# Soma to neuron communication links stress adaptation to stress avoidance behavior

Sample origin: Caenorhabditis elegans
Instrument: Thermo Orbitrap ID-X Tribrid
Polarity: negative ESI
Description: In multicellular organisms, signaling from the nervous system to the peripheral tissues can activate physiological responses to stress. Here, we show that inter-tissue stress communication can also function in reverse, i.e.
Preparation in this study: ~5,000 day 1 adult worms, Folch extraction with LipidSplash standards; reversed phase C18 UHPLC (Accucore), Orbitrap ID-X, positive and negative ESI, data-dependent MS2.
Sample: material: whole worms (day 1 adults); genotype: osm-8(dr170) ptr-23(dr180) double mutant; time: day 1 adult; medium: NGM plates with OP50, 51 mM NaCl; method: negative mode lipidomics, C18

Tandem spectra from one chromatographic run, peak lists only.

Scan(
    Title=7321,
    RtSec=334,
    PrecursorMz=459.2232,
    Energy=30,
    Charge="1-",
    ms2=[(59.0139, 100), (93.9701, 23), (283.2650, 39), (295.2644, 35)]
)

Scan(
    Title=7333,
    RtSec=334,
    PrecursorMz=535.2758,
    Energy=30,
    ms2=[(59.0139, 95), (60.5775, 74), (76.1786, 86), (97.0652, 90), (324.4192, 80), (347.8820, 100)]
)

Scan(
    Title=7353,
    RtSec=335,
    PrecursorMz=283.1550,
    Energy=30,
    ms2=[(283.1988, 1), (283.2642, 100), (283.3297, 1), (283.3466, 1)]
)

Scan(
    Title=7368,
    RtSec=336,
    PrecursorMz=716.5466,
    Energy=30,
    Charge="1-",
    ms2=[(166.4990, 9), (253.5546, 9), (358.7902, 9), (716.5471, 100)]
)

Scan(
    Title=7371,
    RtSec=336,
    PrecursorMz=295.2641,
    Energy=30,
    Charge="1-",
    ms2=[(295.2642, 100), (295.3341, 1), (295.3519, 1)]
)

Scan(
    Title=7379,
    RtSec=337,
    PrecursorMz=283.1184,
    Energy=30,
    ms2=[(282.2526, 1), (283.1988, 1), (283.2643, 100), (283.3468, 1)]
)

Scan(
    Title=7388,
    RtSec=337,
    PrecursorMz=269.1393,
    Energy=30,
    ms2=[(74.9259, 100)]
)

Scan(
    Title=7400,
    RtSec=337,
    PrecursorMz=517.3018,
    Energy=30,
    ms2=[(59.0139, 100), (129.0571, 66), (168.0050, 55), (255.1970, 58)]
)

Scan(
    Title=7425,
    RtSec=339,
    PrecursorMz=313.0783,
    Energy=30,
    ms2=[(59.0139, 29), (60.9986, 8), (91.0220, 100)]
)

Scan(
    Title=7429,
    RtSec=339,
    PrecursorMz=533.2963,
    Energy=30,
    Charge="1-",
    ms2=[(62.9183, 88), (78.0364, 88), (80.1137, 75), (80.9397, 78), (87.0823, 79), (99.0466, 71), (109.1156, 80), (109.1451, 76), (124.0162, 95), (125.9074, 85), (129.1588, 76), (152.9435, 72), (179.9968, 87), (191.8558, 70), (209.9046, 81), (216.9225, 73), (222.9836, 69), (226.1217, 69), (228.7358, 69), (240.1226, 72), (305.6708, 85), (389.7102, 74), (429.1573, 75), (506.8331, 100), (512.0060, 69), (512.3876, 85), (512.5685, 70), (524.5220, 75)]
)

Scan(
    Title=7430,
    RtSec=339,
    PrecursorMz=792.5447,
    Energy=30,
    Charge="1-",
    ms2=[(88.0615, 5), (100.9332, 2), (112.8940, 2), (132.9427, 2), (792.5457, 100)]
)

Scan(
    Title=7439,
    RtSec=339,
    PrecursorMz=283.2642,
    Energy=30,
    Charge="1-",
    ms2=[(283.1992, 1), (283.2643, 100), (283.3298, 1), (283.3464, 1)]
)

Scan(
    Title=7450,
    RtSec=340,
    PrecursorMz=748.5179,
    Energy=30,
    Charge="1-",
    ms2=[(171.9673, 1), (178.8850, 1), (748.5187, 100)]
)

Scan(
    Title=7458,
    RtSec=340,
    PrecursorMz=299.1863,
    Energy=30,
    ms2=[(57.0348, 40), (59.0140, 100), (66.0942, 35), (71.9137, 33), (87.0090, 35), (103.9298, 32), (180.8112, 32), (217.0043, 75), (299.1887, 87)]
)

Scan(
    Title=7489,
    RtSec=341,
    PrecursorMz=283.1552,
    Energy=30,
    ms2=[(283.2644, 100), (283.3467, 1)]
)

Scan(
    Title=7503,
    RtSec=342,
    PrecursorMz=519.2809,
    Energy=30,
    ms2=[(59.0138, 100), (61.9883, 75), (97.0659, 68), (113.0609, 58), (198.8686, 70), (394.9710, 61), (450.0619, 71)]
)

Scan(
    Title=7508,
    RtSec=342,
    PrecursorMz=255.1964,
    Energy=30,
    ms2=[(87.0087, 9), (255.1982, 100)]
)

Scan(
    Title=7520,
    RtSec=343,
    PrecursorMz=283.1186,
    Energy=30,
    ms2=[(282.2518, 1), (283.1990, 1), (283.2642, 100), (283.3466, 1)]
)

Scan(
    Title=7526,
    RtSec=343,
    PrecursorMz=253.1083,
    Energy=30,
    ms2=[(51.9099, 20), (82.0547, 24), (101.1185, 27), (139.0367, 22), (144.9961, 20), (164.0571, 24), (209.1544, 100)]
)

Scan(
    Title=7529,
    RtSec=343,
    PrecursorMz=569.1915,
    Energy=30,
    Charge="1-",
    ms2=[(283.2655, 36), (418.0114, 30), (425.0775, 28), (493.1407, 100), (496.7905, 30), (509.1681, 66), (556.4798, 29)]
)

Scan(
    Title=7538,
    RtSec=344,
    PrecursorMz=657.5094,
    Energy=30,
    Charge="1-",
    ms2=[(90.9336, 19), (256.6231, 20), (265.4453, 20), (586.3185, 25), (657.5098, 100)]
)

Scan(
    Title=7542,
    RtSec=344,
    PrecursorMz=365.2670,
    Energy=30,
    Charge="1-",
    ms2=[(59.0139, 8), (283.2643, 100), (365.2688, 16)]
)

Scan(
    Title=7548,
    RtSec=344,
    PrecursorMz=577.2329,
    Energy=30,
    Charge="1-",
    ms2=[(293.0701, 12), (493.1409, 63), (561.2013, 100), (562.2056, 14), (577.2325, 32)]
)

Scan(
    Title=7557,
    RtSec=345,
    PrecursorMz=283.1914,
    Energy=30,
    ms2=[(283.2643, 100), (283.3296, 1), (283.3464, 1)]
)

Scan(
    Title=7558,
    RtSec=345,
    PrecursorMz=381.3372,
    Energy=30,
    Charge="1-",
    ms2=[(85.9639, 17), (217.0037, 29), (283.2648, 28), (381.3398, 100)]
)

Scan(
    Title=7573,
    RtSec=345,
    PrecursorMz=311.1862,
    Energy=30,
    ms2=[(267.1986, 100)]
)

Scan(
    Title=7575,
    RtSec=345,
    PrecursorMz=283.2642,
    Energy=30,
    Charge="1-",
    ms2=[(283.2643, 100), (283.3466, 1)]
)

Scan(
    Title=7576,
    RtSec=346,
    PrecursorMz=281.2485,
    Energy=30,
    ms2=[(104.2812, 1), (281.2487, 100)]
)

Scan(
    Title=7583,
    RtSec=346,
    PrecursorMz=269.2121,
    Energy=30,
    ms2=[(72.9930, 16), (269.2127, 100)]
)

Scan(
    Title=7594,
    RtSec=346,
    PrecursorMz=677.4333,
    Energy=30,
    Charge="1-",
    ms2=[(162.9029, 16), (471.2663, 24), (522.2006, 15), (677.4349, 100)]
)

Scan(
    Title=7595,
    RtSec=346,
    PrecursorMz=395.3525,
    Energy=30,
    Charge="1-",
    ms2=[(62.0610, 20), (104.8615, 25), (380.3758, 23), (395.3580, 100)]
)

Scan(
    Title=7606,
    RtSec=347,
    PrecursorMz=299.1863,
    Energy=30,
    ms2=[(59.0139, 39), (87.0090, 40), (111.0648, 25), (217.0033, 55), (238.0835, 22), (246.7761, 29), (299.1892, 100)]
)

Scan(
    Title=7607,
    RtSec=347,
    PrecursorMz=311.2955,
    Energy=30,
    ms2=[(59.0139, 26), (223.2079, 31), (243.8402, 23), (311.2975, 100)]
)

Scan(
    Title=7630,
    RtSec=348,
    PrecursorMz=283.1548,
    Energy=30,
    ms2=[(283.1987, 1), (283.2642, 100), (283.3290, 1), (283.3466, 1)]
)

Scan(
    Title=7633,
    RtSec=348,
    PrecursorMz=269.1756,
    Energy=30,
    ms2=[(138.8931, 48), (269.1774, 100)]
)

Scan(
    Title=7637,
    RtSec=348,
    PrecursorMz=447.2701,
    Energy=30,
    ms2=[(59.0138, 100), (105.1224, 26), (141.0170, 29), (171.1114, 26), (251.0023, 29), (283.2640, 70), (357.0532, 26)]
)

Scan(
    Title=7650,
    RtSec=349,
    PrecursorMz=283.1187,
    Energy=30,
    ms2=[(282.2514, 1), (283.1837, 1), (283.1989, 1), (283.2643, 100), (283.3294, 1), (283.3462, 1)]
)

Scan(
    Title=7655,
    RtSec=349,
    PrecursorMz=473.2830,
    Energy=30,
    ms2=[(59.0140, 22), (87.0092, 14), (97.0665, 7), (97.0998, 7), (120.9581, 8), (165.8644, 7), (281.3139, 6), (295.2656, 7), (423.4740, 7), (441.1581, 19), (473.2837, 100)]
)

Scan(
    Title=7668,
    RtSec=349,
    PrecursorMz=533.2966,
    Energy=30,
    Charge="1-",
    ms2=[(57.0346, 79), (59.0138, 100), (61.9884, 64), (97.0668, 67), (145.9051, 56), (526.9928, 68)]
)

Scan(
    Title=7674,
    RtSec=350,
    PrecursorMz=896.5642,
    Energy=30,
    ms2=[(98.9081, 11), (102.0453, 9), (140.1356, 11), (245.8177, 10), (274.0228, 9), (281.2485, 100), (310.0695, 10), (315.1962, 22), (506.3201, 14), (827.3950, 11)]
)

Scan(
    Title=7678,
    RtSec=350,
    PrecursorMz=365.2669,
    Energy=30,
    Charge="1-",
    ms2=[(59.0137, 9), (283.2247, 5), (283.2642, 100), (365.2672, 18)]
)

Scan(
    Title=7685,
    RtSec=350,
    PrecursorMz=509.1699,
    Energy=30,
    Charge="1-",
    ms2=[(57.0349, 10), (293.0713, 20), (425.0735, 36), (493.1400, 100), (502.9308, 8), (509.1732, 20)]
)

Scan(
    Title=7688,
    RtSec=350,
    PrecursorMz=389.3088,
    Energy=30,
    ms2=[(59.0138, 100), (59.2145, 7), (67.7857, 8), (119.3406, 7), (128.9860, 7), (133.4723, 6), (192.4681, 7), (277.6714, 8)]
)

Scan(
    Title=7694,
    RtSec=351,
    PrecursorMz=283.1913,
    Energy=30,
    ms2=[(283.1989, 1), (283.2644, 100), (283.3287, 1), (283.3468, 1)]
)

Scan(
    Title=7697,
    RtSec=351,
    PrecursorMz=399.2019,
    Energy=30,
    ms2=[(395.6125, 91), (396.0444, 100)]
)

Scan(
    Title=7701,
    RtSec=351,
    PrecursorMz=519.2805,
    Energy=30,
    ms2=[(57.0347, 54), (59.0138, 100), (97.0659, 89), (247.1306, 66), (346.4111, 54)]
)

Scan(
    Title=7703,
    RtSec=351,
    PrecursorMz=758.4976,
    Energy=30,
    ms2=[(80.1018, 25), (209.1185, 41), (267.2349, 92), (269.2469, 100), (279.1946, 33), (291.1978, 72), (293.2132, 91), (309.2075, 68), (621.1425, 25), (758.5029, 62)]
)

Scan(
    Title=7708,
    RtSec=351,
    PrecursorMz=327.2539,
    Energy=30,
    ms2=[(53.9809, 24), (53.9847, 24), (59.0140, 77), (268.8457, 26), (309.2457, 31), (327.2569, 100)]
)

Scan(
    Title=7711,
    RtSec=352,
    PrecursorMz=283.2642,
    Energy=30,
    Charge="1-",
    ms2=[(283.1981, 1), (283.2643, 100), (283.3468, 1)]
)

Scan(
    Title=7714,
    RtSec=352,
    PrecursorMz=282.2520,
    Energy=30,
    ms2=[(50.6188, 7), (58.7011, 8), (80.2882, 6), (109.7859, 7), (144.3816, 7), (215.9238, 7), (282.2521, 100)]
)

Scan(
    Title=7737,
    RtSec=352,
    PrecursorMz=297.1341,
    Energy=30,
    ms2=[(296.2677, 100), (297.2750, 40)]
)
